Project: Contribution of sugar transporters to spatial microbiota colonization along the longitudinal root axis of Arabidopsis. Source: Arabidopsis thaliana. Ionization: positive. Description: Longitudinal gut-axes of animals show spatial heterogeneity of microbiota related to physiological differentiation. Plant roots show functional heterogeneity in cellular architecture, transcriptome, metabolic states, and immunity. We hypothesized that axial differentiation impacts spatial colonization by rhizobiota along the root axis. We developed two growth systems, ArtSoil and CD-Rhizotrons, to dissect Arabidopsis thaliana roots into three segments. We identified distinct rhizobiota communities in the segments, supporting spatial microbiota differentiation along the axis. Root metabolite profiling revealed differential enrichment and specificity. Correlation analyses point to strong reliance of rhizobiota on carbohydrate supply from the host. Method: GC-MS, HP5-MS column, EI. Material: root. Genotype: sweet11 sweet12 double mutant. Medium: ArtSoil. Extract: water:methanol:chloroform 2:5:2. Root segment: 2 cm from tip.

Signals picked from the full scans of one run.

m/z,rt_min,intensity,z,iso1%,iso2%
102.0,11.53,1.4e3,-,-,-
217.0,11.54,3.5e3,-,-,-
231.1,11.54,2.5e3,-,-,-
201.0,11.54,1.6e3,-,-,-
83.1,11.55,3.7e3,-,-,-
317.1,11.55,2.0e3,-,-,-
191.0,11.55,3.3e3,-,-,-
214.0,11.56,1.5e3,-,-,-
275.1,11.56,1.4e3,1,32,-
232.0,11.57,3.1e3,1,25,19
242.1,11.57,1.8e3,-,-,-
228.0,11.59,1.6e3,-,-,-
218.1,11.60,9.6e3,-,-,-
100.0,11.60,2.1e3,-,-,-
116.0,11.60,1.3e3,-,-,-
243.1,11.61,5.0e3,1,28,-
223.0,11.62,2.6e3,1,26,16
207.0,11.62,6.7e3,1,25,21
222.0,11.62,5.0e3,-,-,-
295.1,11.62,4.2e3,-,-,-
341.0,11.62,3.7e3,1,34,24
281.0,11.62,2.6e3,-,-,-
267.0,11.62,1.6e3,-,-,-
296.0,11.62,1.6e3,-,-,-
324.9,11.62,1.3e3,-,-,-
355.0,11.63,3.6e3,1,30,22
219.1,11.64,5.0e3,-,-,-
159.0,11.65,2.1e3,-,-,-
215.1,11.65,2.3e3,-,-,-
83.0,11.66,3.4e3,-,-,-
143.0,11.66,1.6e3,-,-,-
243.0,11.68,2.4e3,-,-,-
244.1,11.69,2.9e3,-,-,-
217.1,11.69,6.9e3,-,-,-
292.1,11.69,4.6e3,1,32,17
205.0,11.69,2.8e3,1,23,-
220.0,11.69,2.2e3,-,-,-
218.0,11.69,1.9e3,-,-,-
204.0,11.71,3.7e3,-,-,-
159.9,11.71,1.3e3,-,-,-
144.0,11.71,1.3e3,-,-,-
146.1,11.72,2.0e3,-,-,-
83.0,11.73,2.5e3,-,-,-
201.1,11.73,1.7e3,-,-,-
383.1,11.73,3.7e3,1,37,21
363.1,11.73,1.5e3,1,23,-
170.0,11.73,1.3e3,-,-,-
169.1,11.73,5.1e3,-,-,-
129.0,11.75,3.2e3,-,-,-
247.0,11.75,1.3e3,-,-,-
100.0,11.76,2.9e3,-,-,-
155.0,11.76,1.8e3,-,-,-
198.0,11.76,2.7e3,-,-,-
156.0,11.76,2.1e3,-,-,-
257.1,11.76,2.2e3,-,-,-
185.0,11.76,1.6e3,-,-,-
235.0,11.77,1.3e3,-,-,-
243.0,11.78,2.2e3,-,-,-
221.0,11.78,1.5e3,-,-,-
244.0,11.78,1.5e3,-,-,-
110.0,11.79,4.3e3,-,-,-
70.1,11.79,4.3e3,-,-,-
224.0,11.79,3.7e3,-,-,-
130.0,11.79,7.8e3,-,-,-
184.0,11.79,4.5e3,-,-,-
259.0,11.79,1.5e3,-,-,-
315.1,11.79,2.0e3,-,-,-
299.0,11.80,7.2e3,1,26,18
115.0,11.80,4.1e3,-,-,-
116.0,11.80,3.3e3,-,-,-
71.0,11.80,1.8e3,-,-,-
91.0,11.80,6.7e3,-,-,-
84.0,11.80,6.3e3,-,-,-
103.0,11.80,5.3e3,-,-,-
102.0,11.80,3.1e3,-,-,-
105.9,11.80,1.5e3,-,-,-
250.1,11.80,7.1e3,1,24,13
132.0,11.80,5.7e3,-,-,-
146.1,11.80,5.5e3,-,-,-
105.1,11.80,5.4e3,-,-,-
134.0,11.80,4.8e3,-,-,-
104.0,11.80,3.3e3,-,-,-
118.0,11.80,2.1e3,-,-,-
114.0,11.80,2.0e3,-,-,-
205.0,11.80,1.4e3,-,-,-
144.0,11.81,1.9e3,-,-,-
159.0,11.81,1.9e3,-,-,-
173.0,11.81,1.5e3,-,-,-
117.0,11.81,4.1e3,-,-,-
83.0,11.82,2.5e3,-,-,-
153.0,11.82,2.3e3,-,-,-
187.0,11.82,1.3e3,-,-,-
369.0,11.82,1.7e3,1,27,15
272.1,11.83,1.8e3,-,-,-
99.0,11.88,1.7e3,-,-,-
146.0,11.88,1.6e3,-,-,-
71.1,11.88,4.7e3,-,-,-
85.1,11.88,3.7e3,-,-,-
141.0,11.92,2.0e3,-,-,-
128.0,11.92,1.8e3,-,-,-
130.0,11.93,6.9e3,-,-,-
143.0,11.93,2.6e3,-,-,-
233.0,11.93,1.9e3,-,-,-
176.9,11.93,1.8e3,-,-,-
89.0,11.93,1.7e3,-,-,-
150.0,11.93,1.6e3,-,-,-
116.0,11.93,8.7e3,-,-,-
118.0,11.93,3.3e3,-,-,-
115.0,11.93,2.4e3,-,-,-
157.0,11.93,2.3e3,-,-,-
218.0,11.93,2.1e3,-,-,-
119.0,11.93,1.6e3,-,-,-
244.1,11.93,1.6e3,-,-,-
144.0,11.93,1.5e3,-,-,-
234.1,11.93,1.0e4,1,21,11
74.0,11.93,5.6e3,-,-,-
221.0,11.93,2.3e3,-,-,-
261.0,11.93,1.5e3,1,26,24
291.1,11.93,1.3e3,-,-,-
277.0,11.93,1.3e3,-,-,-
305.1,11.93,1.3e3,-,-,-
71.1,11.94,5.1e3,-,-,-
103.0,11.94,4.4e3,-,-,-
191.0,11.94,4.4e3,1,22,-
231.1,11.94,3.9e3,-,-,-
321.1,11.94,1.6e3,1,21,-
188.9,11.94,1.3e3,-,-,-
393.1,11.94,2.0e3,-,-,-
333.1,11.94,1.3e3,-,-,-
155.0,11.97,2.6e3,-,-,-
125.0,11.97,1.4e3,-,-,-
363.1,11.99,1.3e3,1,30,-
227.0,11.99,2.8e3,-,-,-
243.0,11.99,1.9e3,-,-,-
283.0,11.99,5.1e3,-,-,-
129.0,11.99,3.5e3,-,-,-
113.0,12.00,1.4e3,-,-,-
225.0,12.00,1.9e3,-,-,-
217.1,12.01,5.2e3,-,-,-
101.0,12.01,1.9e3,-,-,-
233.0,12.01,1.6e3,-,-,-
331.0,12.02,1.4e3,-,-,-
135.0,12.02,1.6e3,-,-,-
158.0,12.03,2.5e3,-,-,-
230.0,12.03,1.5e3,-,-,-
120.9,12.03,1.3e3,-,-,-
157.0,12.03,9.3e3,-,-,-
257.0,12.03,1.4e3,-,-,-
142.0,12.03,1.3e3,-,-,-
327.1,12.04,4.1e3,-,-,-
254.0,12.04,2.2e3,-,-,-
328.1,12.04,2.0e3,-,-,-
179.0,12.04,1.8e3,-,-,-
244.1,12.07,2.6e3,-,-,-
219.0,12.08,1.3e3,-,-,-
159.0,12.12,2.0e3,-,-,-
188.0,12.12,1.5e3,-,-,-
142.1,12.13,6.9e3,-,-,-
70.0,12.13,2.9e3,-,-,-
143.0,12.13,1.8e3,-,-,-
216.0,12.13,1.5e3,-,-,-
102.0,12.14,2.2e3,-,-,-
146.0,12.14,2.0e3,-,-,-
101.0,12.17,2.4e3,-,-,-
130.0,12.17,5.3e3,-,-,-
174.0,12.17,3.3e3,1,21,16
85.0,12.17,1.8e3,-,-,-
100.0,12.18,8.1e3,-,-,-
133.0,12.18,6.8e3,-,-,-
204.1,12.18,6.3e3,1,23,13
258.1,12.18,5.9e3,1,26,15
221.0,12.18,2.9e3,-,-,-
140.0,12.18,2.8e3,-,-,-
320.1,12.18,2.3e3,-,-,-
203.0,12.18,2.3e3,-,-,-
113.0,12.18,2.1e3,-,-,-
202.0,12.18,1.9e3,-,-,-
214.0,12.18,1.5e3,-,-,-
134.9,12.18,1.5e3,-,-,-
220.0,12.18,1.3e3,-,-,-
218.1,12.18,9.1e3,-,-,-
363.2,12.18,5.9e3,-,-,-
245.1,12.18,3.4e3,-,-,-
274.1,12.18,3.2e3,1,25,16
132.0,12.18,2.9e3,-,-,-
219.0,12.18,2.5e3,-,-,-
114.0,12.18,1.8e3,-,-,-
118.9,12.18,1.4e3,-,-,-
155.0,12.18,1.4e3,-,-,-
190.0,12.18,1.4e3,-,-,-
172.0,12.18,1.3e3,-,-,-
72.0,12.18,3.0e3,-,-,-
364.1,12.18,2.5e3,1,35,-
154.0,12.19,1.4e3,-,-,-
217.1,12.19,5.7e3,-,-,-
146.1,12.20,3.7e3,-,-,-
201.0,12.20,1.6e3,-,-,-
187.0,12.20,1.4e3,-,-,-
189.0,12.20,1.3e3,-,-,-
188.0,12.20,2.0e3,-,-,-
173.0,12.20,1.8e3,-,-,-
267.0,12.22,4.9e3,1,28,19
262.1,12.23,4.3e3,1,24,12
223.1,12.23,3.3e3,-,-,-
193.0,12.23,2.7e3,-,-,-
282.0,12.23,1.5e3,-,-,-
191.0,12.24,2.1e3,-,-,-
217.1,12.25,3.0e3,-,-,-
185.1,12.27,3.1e3,-,-,-
80.0,12.27,2.2e3,-,-,-
82.0,12.27,2.0e3,-,-,-
95.0,12.27,1.5e3,-,-,-
192.1,12.27,1.0e4,-,-,-
100.0,12.27,2.9e3,-,-,-
108.0,12.27,2.0e3,-,-,-
97.0,12.27,1.7e3,-,-,-
81.0,12.27,1.6e3,-,-,-
266.0,12.27,1.4e3,-,-,-
96.0,12.28,7.4e3,-,-,-
61.0,12.28,5.3e3,-,-,-
110.0,12.28,3.3e3,-,-,-
138.1,12.28,2.7e3,1,19,-
94.0,12.28,1.6e3,-,-,-
83.0,12.28,2.8e3,-,-,-
231.0,12.29,3.0e3,-,-,-
218.0,12.33,1.7e3,-,-,-
188.0,12.33,4.3e3,-,-,-
216.0,12.33,1.7e3,-,-,-
231.0,12.34,1.5e3,-,-,-
333.0,12.34,1.4e3,1,23,20
174.1,12.35,9.7e3,1,22,12
204.0,12.35,1.7e3,-,-,-
197.0,12.35,1.9e3,-,-,-
86.0,12.35,1.5e3,-,-,-
89.0,12.35,1.5e3,-,-,-
229.1,12.36,1.3e3,-,-,-
84.0,12.36,1.6e3,-,-,-
397.2,12.37,6.3e3,1,34,12
377.1,12.37,5.9e3,1,22,8
146.0,12.37,1.9e3,-,-,-
132.0,12.38,3.9e3,-,-,-
117.0,12.38,9.0e3,1,14,-
129.0,12.38,3.8e3,-,-,-
257.2,12.39,1.0e4,1,25,-
145.0,12.39,1.9e3,-,-,-
210.9,12.41,2.6e3,-,-,-
283.0,12.41,1.5e3,1,25,-
214.1,12.44,3.6e3,1,20,-
323.1,12.45,1.5e3,-,-,-
146.0,12.46,1.9e3,-,-,-
228.0,12.46,1.4e3,-,-,-
189.0,12.46,4.0e3,-,-,-
222.0,12.46,1.8e3,-,-,-
85.0,12.46,1.5e3,-,-,-
403.2,12.46,3.9e3,1,39,23
281.0,12.46,2.8e3,-,-,-
71.1,12.46,2.0e3,-,-,-
221.0,12.47,6.3e3,-,-,-
327.0,12.47,2.6e3,-,-,-
341.0,12.47,2.5e3,1,25,25
415.0,12.47,1.3e3,-,-,-
295.0,12.47,1.3e3,1,29,-
326.1,12.47,3.8e3,-,-,-
591.2,12.47,1.5e3,-,-,-
271.0,12.48,2.8e3,1,22,-
355.1,12.50,6.2e3,1,32,-
357.0,12.50,1.9e3,1,30,-
401.0,12.50,1.9e3,1,41,-
232.0,12.50,1.3e3,-,-,-
205.0,12.50,2.3e3,-,-,-
231.1,12.50,4.0e3,-,-,-
146.0,12.55,1.6e3,-,-,-
335.1,12.55,1.4e3,1,28,29
217.1,12.55,3.3e3,-,-,-
204.0,12.55,1.8e3,-,-,-
243.0,12.56,1.6e3,-,-,-
146.0,12.58,1.5e3,-,-,-
229.1,12.61,1.8e3,-,-,-
307.1,12.63,3.2e3,1,31,20
275.1,12.63,1.9e3,1,23,-
217.1,12.64,7.8e3,-,-,-
205.0,12.64,1.7e3,-,-,-
245.1,12.65,5.3e3,-,-,-
156.0,12.66,1.6e3,-,-,-
100.0,12.67,9.9e3,-,-,-
74.1,12.67,9.4e3,-,-,-
133.0,12.67,8.4e3,-,-,-
159.0,12.67,6.7e3,-,-,-
118.0,12.67,4.7e3,-,-,-
190.1,12.67,4.6e3,-,-,-
215.1,12.67,4.4e3,-,-,-
72.1,12.67,3.5e3,-,-,-
203.0,12.67,3.1e3,-,-,-
216.0,12.67,3.0e3,-,-,-
259.1,12.67,2.9e3,-,-,-
335.1,12.67,2.1e3,-,-,-
86.0,12.67,1.4e3,-,-,-
306.1,12.67,1.3e3,-,-,-
202.0,12.67,9.8e3,-,-,-
258.1,12.67,8.0e3,-,-,-
213.1,12.67,6.3e3,-,-,-
189.0,12.67,6.0e3,-,-,-
130.0,12.67,5.2e3,-,-,-
115.0,12.67,5.2e3,-,-,-
333.1,12.67,4.2e3,1,29,-
243.0,12.67,3.8e3,-,-,-
348.2,12.67,3.7e3,-,-,-
128.0,12.67,3.5e3,-,-,-
114.0,12.67,3.3e3,-,-,-
204.0,12.67,3.1e3,-,-,-
172.0,12.67,2.9e3,-,-,-
191.0,12.67,2.5e3,-,-,-
146.0,12.67,2.5e3,-,-,-
101.0,12.67,2.2e3,-,-,-
363.1,12.67,2.2e3,1,24,21
144.0,12.67,2.1e3,-,-,-
102.0,12.67,2.0e3,-,-,-
316.0,12.67,1.9e3,-,-,-
174.0,12.67,1.8e3,-,-,-
84.0,12.67,1.8e3,-,-,-
349.1,12.67,1.6e3,-,-,-
220.1,12.67,1.6e3,-,-,-
98.0,12.67,1.5e3,-,-,-
160.0,12.67,1.5e3,-,-,-
157.0,12.67,1.4e3,-,-,-
103.0,12.67,6.3e3,1,15,-
246.1,12.67,3.4e3,-,-,-
219.0,12.67,3.2e3,-,-,-
221.0,12.67,2.4e3,-,-,-
129.0,12.67,2.4e3,-,-,-
169.0,12.67,1.9e3,-,-,-
214.1,12.67,1.8e3,-,-,-
244.0,12.67,1.8e3,-,-,-
118.9,12.67,1.7e3,-,-,-
124.9,12.67,1.4e3,-,-,-
305.1,12.68,4.1e3,-,-,-
408.2,12.68,3.3e3,1,41,21
336.1,12.68,2.4e3,1,33,12
347.1,12.68,1.6e3,-,-,-
271.0,12.68,5.6e3,1,27,27
307.1,12.68,2.6e3,1,28,21
155.0,12.68,1.8e3,-,-,-
451.1,12.68,1.9e3,1,45,22
244.0,12.73,1.7e3,-,-,-
245.0,12.73,1.4e3,-,-,-
212.0,12.74,1.3e3,-,-,-
146.1,12.74,1.7e3,-,-,-
174.1,12.74,2.7e3,-,-,-
231.1,12.78,1.3e3,-,-,-
197.1,12.79,2.2e3,1,24,-
71.0,12.79,3.9e3,-,-,-
85.1,12.79,3.6e3,-,-,-
146.1,12.79,1.6e3,-,-,-
113.0,12.79,1.5e3,-,-,-
99.0,12.79,1.4e3,-,-,-
309.1,12.81,1.6e3,1,25,18
205.0,12.82,3.5e3,-,-,-
160.0,12.82,2.5e3,-,-,-
89.0,12.82,1.8e3,-,-,-
189.0,12.82,4.9e3,1,21,-
117.0,12.82,3.9e3,-,-,-
277.1,12.82,2.6e3,-,-,-
233.1,12.82,1.6e3,-,-,-
303.1,12.83,2.0e3,1,31,-
187.0,12.83,2.7e3,-,-,-
169.0,12.83,2.5e3,-,-,-
191.0,12.83,2.0e3,-,-,-
204.1,12.83,3.9e3,-,-,-
416.1,12.83,1.3e3,-,-,-
90.1,12.86,6.3e3,-,-,-
116.0,12.86,6.0e3,-,-,-
142.0,12.86,1.9e3,-,-,-
113.0,12.86,1.9e3,-,-,-
86.9,12.86,1.3e3,-,-,-
157.1,12.86,8.4e3,-,-,-
84.0,12.86,8.3e3,-,-,-
74.1,12.86,7.7e3,-,-,-
83.0,12.86,7.3e3,-,-,-
158.0,12.86,6.1e3,-,-,-
229.1,12.86,5.5e3,-,-,-
230.1,12.86,3.8e3,-,-,-
139.0,12.86,2.7e3,-,-,-
145.0,12.86,2.6e3,-,-,-
140.0,12.86,2.2e3,-,-,-
172.1,12.86,2.1e3,-,-,-
61.0,12.86,2.1e3,-,-,-
144.0,12.86,1.8e3,-,-,-
159.0,12.86,1.6e3,-,-,-
186.0,12.86,1.5e3,-,-,-
185.0,12.86,1.4e3,-,-,-
275.1,12.86,3.8e3,1,22,-
115.0,12.86,2.5e3,-,-,-
257.1,12.86,2.0e3,-,-,-
258.1,12.86,1.9e3,-,-,-
231.0,12.86,1.3e3,-,-,-
243.1,12.87,3.4e3,-,-,-
220.0,12.87,1.7e3,-,-,-
244.0,12.87,1.3e3,-,-,-
181.0,12.89,2.0e3,-,-,-
166.0,12.90,2.5e3,-,-,-
